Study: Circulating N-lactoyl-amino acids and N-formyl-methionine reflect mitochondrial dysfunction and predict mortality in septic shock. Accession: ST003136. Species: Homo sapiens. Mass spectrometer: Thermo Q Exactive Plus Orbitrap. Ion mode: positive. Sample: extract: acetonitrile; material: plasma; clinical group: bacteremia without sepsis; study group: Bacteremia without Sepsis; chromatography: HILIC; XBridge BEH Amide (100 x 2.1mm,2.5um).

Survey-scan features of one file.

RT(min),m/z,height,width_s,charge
4.24,344.194,7.1e4,7,-
4.24,395.195,7.1e4,17,-
4.24,192.040,7.1e4,18,-
4.24,143.082,6.5e4,22,-
4.24,138.066,5.5e4,12,-
4.24,136.062,5.0e4,25,-
4.24,353.100,4.9e4,6,-
4.24,266.106,4.8e4,12,-
4.24,782.567,4.8e4,7,-
4.24,660.330,4.0e4,8,-
4.26,80.049,4.4e5,58,-
4.26,329.142,2.6e5,6,-
4.26,191.081,2.0e5,12,-
4.26,341.098,1.9e5,5,-
4.26,337.142,1.8e5,19,-
4.26,366.187,1.7e5,6,-
4.26,234.024,1.6e5,7,-
4.26,319.116,1.4e5,5,-
4.26,146.980,1.3e5,36,-
4.26,131.278,1.3e5,6,-
4.26,159.076,1.2e5,11,-
4.26,250.038,9.6e4,7,-
4.26,154.084,9.2e4,6,-
4.26,153.090,9.0e4,9,-
4.26,113.071,8.4e4,7,-
4.26,291.983,8.3e4,5,-
4.26,343.093,8.0e4,5,-
4.26,73.028,6.8e4,7,-
4.26,521.213,6.7e4,5,-
4.26,190.107,6.4e4,13,-
4.26,620.399,5.7e4,6,-
4.26,387.100,5.6e4,5,-
4.26,236.021,5.2e4,6,-
4.26,205.061,5.1e4,13,-
4.26,786.599,5.1e4,13,-
4.26,291.064,4.7e4,6,-
4.26,122.071,4.3e4,8,-
4.26,242.051,4.2e4,5,-
4.28,257.074,1.0e6,7,1
4.28,176.029,6.3e5,6,-
4.28,273.048,4.4e5,7,-
4.28,314.181,3.1e5,5,-
4.28,132.052,2.8e5,5,-
4.28,181.046,1.7e5,5,-
4.28,371.032,1.5e5,6,-
4.28,286.114,1.0e5,11,-
4.28,182.081,8.9e4,14,-
4.28,284.170,8.2e4,4,-
4.28,103.050,7.2e4,14,-
4.28,173.092,7.0e4,12,-
4.28,89.035,5.9e4,24,-
4.28,82.053,4.8e4,13,-
4.28,392.287,4.5e4,11,-
4.30,386.217,2.0e5,5,-
4.30,132.066,1.8e5,8,-
4.30,90.055,1.4e5,7,-
4.30,192.102,1.1e5,6,-
4.30,137.082,8.3e4,4,-
4.30,93.065,5.7e4,19,-
4.30,173.071,3.8e4,18,-
4.32,283.033,7.4e5,7,1
4.32,289.040,4.7e5,7,1
4.32,187.058,3.9e5,7,1
4.32,255.123,3.6e5,6,-
4.32,245.077,3.3e5,6,-
4.32,293.078,2.5e5,6,-
4.32,380.095,2.0e5,5,-
4.32,147.047,1.7e5,6,-
4.32,196.060,1.5e5,5,-
4.32,237.112,1.5e5,5,-
4.32,209.056,1.0e5,6,-
4.32,217.068,1.0e5,11,-
4.32,223.108,7.9e4,8,-
4.32,195.102,7.9e4,5,-
4.32,155.045,7.1e4,6,-
4.32,268.056,6.4e4,6,-
4.32,174.112,6.3e4,7,-
4.32,565.261,5.2e4,8,-
4.32,422.195,5.0e4,14,-
4.32,135.081,5.0e4,26,-
4.32,71.060,4.6e4,13,-
4.34,142.086,9.2e5,6,1
4.34,263.139,4.3e5,5,1
4.34,137.069,3.4e5,8,-
4.34,253.128,2.9e5,5,-
4.34,473.064,2.7e5,5,-
4.34,270.155,2.6e5,5,-
4.34,495.046,1.2e5,5,-
4.34,134.118,1.1e5,34,-
4.34,249.110,1.0e5,10,-
4.34,168.077,8.6e4,11,-
4.34,618.384,8.4e4,7,-
4.34,223.117,7.2e4,4,-
4.34,305.014,6.8e4,5,-
4.34,162.021,5.1e4,6,-
4.34,96.081,4.1e4,8,-
4.34,70.065,4.0e4,10,-
4.36,199.001,9.0e5,50,1
4.36,413.017,2.7e5,6,-
4.36,220.108,2.2e5,33,-
4.36,215.064,1.7e5,6,-
4.36,258.073,1.4e5,6,-
4.36,546.254,1.2e5,6,-
4.36,434.999,1.1e5,6,-
4.36,606.349,6.2e4,7,-
4.36,203.116,5.9e4,8,-
4.36,251.125,5.6e4,8,-
4.36,202.994,5.4e4,18,-
4.36,551.209,5.3e4,6,-
4.36,224.100,5.2e4,11,-
4.36,492.958,4.6e4,5,-
4.36,214.089,3.8e4,24,-
4.38,268.090,5.0e5,6,1
4.38,159.113,3.5e5,7,-
4.38,209.102,2.9e5,5,-
4.38,228.994,2.5e5,10,-
4.38,304.161,2.0e5,6,-
4.38,637.355,2.0e5,6,1
4.38,632.400,1.9e5,6,1
4.38,184.097,1.8e5,7,-
4.38,284.064,1.7e5,6,-
4.38,615.374,1.2e5,6,1
4.38,385.310,1.0e5,5,-
4.38,659.336,9.4e4,7,-
4.38,403.320,8.7e4,7,-
4.38,597.363,5.9e4,5,-
4.38,610.359,5.0e4,19,-
4.38,244.968,4.6e4,7,-
4.40,100.076,4.4e5,6,-
4.40,88.076,3.6e5,7,-
4.40,86.099,2.6e5,8,-
4.40,165.014,2.4e5,8,-
4.40,305.086,1.8e5,5,-
4.40,327.068,1.5e5,5,-
4.40,746.468,1.0e5,7,1
4.40,124.076,9.8e4,16,-
4.40,279.134,9.4e4,6,-
4.40,277.089,6.3e4,6,-
4.42,221.092,7.6e5,7,-
4.42,243.074,2.9e5,7,-
4.42,321.181,9.8e4,6,-
4.42,274.165,9.2e4,6,-
4.42,237.087,7.7e4,7,-
4.42,382.071,7.3e4,8,-
4.42,677.338,6.6e4,18,-
4.42,265.056,6.2e4,7,-
4.42,140.037,6.0e4,5,-
4.42,131.082,5.9e4,14,-
4.42,154.085,5.1e4,11,-
4.42,301.117,4.5e4,18,-
4.42,259.069,4.4e4,5,-
4.42,627.337,4.0e4,16,-
4.42,97.065,4.0e4,6,-
4.44,221.045,8.2e5,6,1
4.44,199.063,7.9e5,5,1
4.44,133.099,5.2e5,6,-
4.44,80.049,5.0e5,5,1
4.44,408.084,3.6e5,8,1
4.44,158.081,2.1e5,7,-
4.44,329.142,2.0e5,5,-
4.44,171.113,1.8e5,7,-
4.44,164.071,1.4e5,7,-
4.44,173.128,1.3e5,6,-
4.44,237.019,1.2e5,6,-
4.44,115.075,1.2e5,6,-
4.44,275.124,1.2e5,7,-
4.44,341.098,1.1e5,7,-
4.44,82.065,1.1e5,6,-
4.44,297.106,1.1e5,6,-
4.44,98.071,1.0e5,22,-
4.44,127.050,9.2e4,8,-
4.44,319.116,8.8e4,5,-
4.44,408.179,8.8e4,6,-
4.44,82.945,8.4e4,26,-
4.44,122.064,8.2e4,8,-
4.44,132.934,7.3e4,5,-
4.44,188.128,6.5e4,15,-
4.44,258.069,6.2e4,6,-
4.44,175.087,5.9e4,8,-
4.44,430.066,5.6e4,5,-
4.44,440.029,5.0e4,5,-
4.44,343.093,4.8e4,5,-
4.44,344.911,4.1e4,7,-
4.46,102.091,4.0e5,24,-
4.46,172.097,4.0e5,6,-
4.46,152.068,3.7e5,6,-
4.46,80.948,2.8e5,33,-
4.46,174.050,2.3e5,6,-
4.46,182.081,1.6e5,8,-
4.46,156.065,1.1e5,6,-
4.46,99.067,1.0e5,53,-
4.46,231.134,7.6e4,5,-
4.46,234.087,7.0e4,13,-
4.46,215.103,7.0e4,6,-
4.46,131.277,6.6e4,5,-
4.46,98.060,6.3e4,20,-
4.46,255.134,5.2e4,6,-
4.46,236.021,4.8e4,5,-
4.46,98.096,4.3e4,12,-
4.48,186.112,2.3e5,6,-
